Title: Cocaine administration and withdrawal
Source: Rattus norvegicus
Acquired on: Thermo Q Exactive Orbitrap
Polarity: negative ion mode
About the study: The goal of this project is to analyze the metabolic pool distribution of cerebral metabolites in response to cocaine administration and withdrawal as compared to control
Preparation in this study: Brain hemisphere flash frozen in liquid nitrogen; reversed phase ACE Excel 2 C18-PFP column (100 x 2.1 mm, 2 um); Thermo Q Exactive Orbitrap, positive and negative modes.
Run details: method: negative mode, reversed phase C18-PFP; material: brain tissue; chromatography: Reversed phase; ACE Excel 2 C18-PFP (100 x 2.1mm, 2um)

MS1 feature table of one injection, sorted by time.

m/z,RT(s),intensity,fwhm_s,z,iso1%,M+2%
157.1,276,6.7e4,2,1,14,-
335.2,277,5.7e4,2,1,20,21
239.1,278,7.6e4,2,1,17,-
293.1,279,5.5e5,2,1,21,3
377.0,279,4.6e4,2,1,24,-
311.3,280,8.6e5,2,1,21,3
333.3,280,7.6e4,2,1,25,-
155.2,280,7.4e4,2,-,-,-
243.1,281,2.0e5,2,1,17,2
305.1,282,4.8e4,2,1,19,-
335.2,283,6.3e4,2,1,20,-
359.2,288,4.5e4,2,1,25,-
380.0,288,1.1e5,2,1,27,-
382.0,288,6.2e4,2,1,24,27
422.3,289,8.4e4,2,1,30,9
857.1,291,4.8e4,2,1,11,-
313.3,292,4.9e5,2,1,19,3
156.2,292,5.6e4,1,-,-,-
999.8,292,5.2e4,2,-,-,-
213.1,292,4.8e4,2,1,16,-
277.2,292,6.4e4,2,1,18,6
361.2,293,8.0e4,2,1,24,-
397.3,294,4.9e4,2,1,22,-
190.2,294,6.3e6,2,1,10,1
189.4,294,1.2e6,2,-,-,-
241.2,294,7.6e5,2,1,15,3
188.5,294,1.8e5,2,-,-,-
215.2,295,8.5e4,2,1,12,-
171.2,296,5.9e4,2,1,14,-
297.2,296,4.1e4,2,1,19,-
376.3,296,4.1e4,2,1,28,-
422.3,297,7.7e4,2,1,30,10
412.9,299,5.2e4,2,-,-,-
514.3,299,7.9e4,2,1,33,13
497.2,299,4.2e4,2,1,31,25
243.2,300,2.3e5,2,1,14,-
241.2,301,4.1e5,2,1,15,-
407.4,301,8.9e5,2,1,26,5
837.6,301,1.3e5,3,1,54,18
815.4,301,9.0e4,2,-,-,-
491.0,301,8.9e4,2,1,31,-
239.1,301,4.8e4,2,-,-,-
257.2,301,4.2e4,2,-,-,-
279.1,302,6.5e4,2,1,15,-
223.2,302,1.2e5,2,1,14,-
227.2,302,4.5e4,2,1,22,-
243.2,303,1.9e6,2,1,17,2
316.1,304,4.8e4,3,-,-,-
221.2,304,2.0e6,2,1,14,-
269.2,304,2.9e5,3,1,18,-
267.2,304,4.7e4,2,-,-,-
197.2,304,1.5e5,2,1,15,-
255.2,304,1.4e5,2,1,19,-
327.2,304,5.6e4,2,1,29,-
277.1,305,5.0e5,2,1,18,-
317.2,305,7.5e4,2,-,-,-
249.2,306,2.3e5,2,1,18,-
271.2,307,7.9e5,3,1,17,3
241.2,308,3.1e5,2,1,16,-
659.3,308,1.2e5,2,1,34,-
681.3,308,6.9e4,2,1,24,-
293.2,308,4.0e4,6,1,31,-
317.1,308,2.6e5,2,1,18,-
635.3,308,6.2e5,2,1,28,7
657.2,308,2.0e5,2,1,28,-
295.2,308,1.9e5,3,1,18,-
290.2,308,4.1e4,2,-,-,-
267.2,309,7.0e4,2,1,26,-
223.2,310,1.9e6,2,1,16,2
391.3,310,1.6e5,2,1,26,7
319.2,310,5.1e4,3,-,-,-
247.2,310,9.5e6,2,1,16,2
211.2,310,2.6e5,2,1,15,-
494.7,310,1.7e5,1,-,-,-
199.2,310,1.1e6,2,1,13,1
297.3,311,6.0e5,2,1,22,-
661.3,311,3.5e5,2,1,32,8
683.3,311,1.4e5,2,1,34,9
330.2,311,7.7e4,2,-,-,-
285.3,311,9.5e4,2,-,-,-
339.4,311,5.5e4,8,-,-,-
445.2,312,6.7e4,2,1,45,-
397.2,312,5.8e4,2,-,-,-
265.2,313,7.4e4,2,1,14,-
261.2,313,6.3e4,2,1,23,-
357.0,313,4.8e4,2,1,35,-
225.2,314,5.9e6,2,1,14,2
286.2,314,9.1e4,2,-,-,-
450.8,314,4.5e4,2,-,-,-
297.2,314,5.8e5,2,-,-,-
501.1,314,8.0e4,2,-,-,-
951.9,314,7.2e4,5,1,46,-
249.2,314,1.3e7,1,1,17,2
498.9,314,2.0e5,2,-,-,-
498.5,314,1.7e5,4,-,-,-
499.9,314,1.2e5,1,-,-,-
273.2,314,9.2e4,1,-,-,-
462.8,314,9.0e4,2,-,-,-
474.7,314,8.2e4,2,1,38,-
881.5,314,7.9e4,2,-,-,-
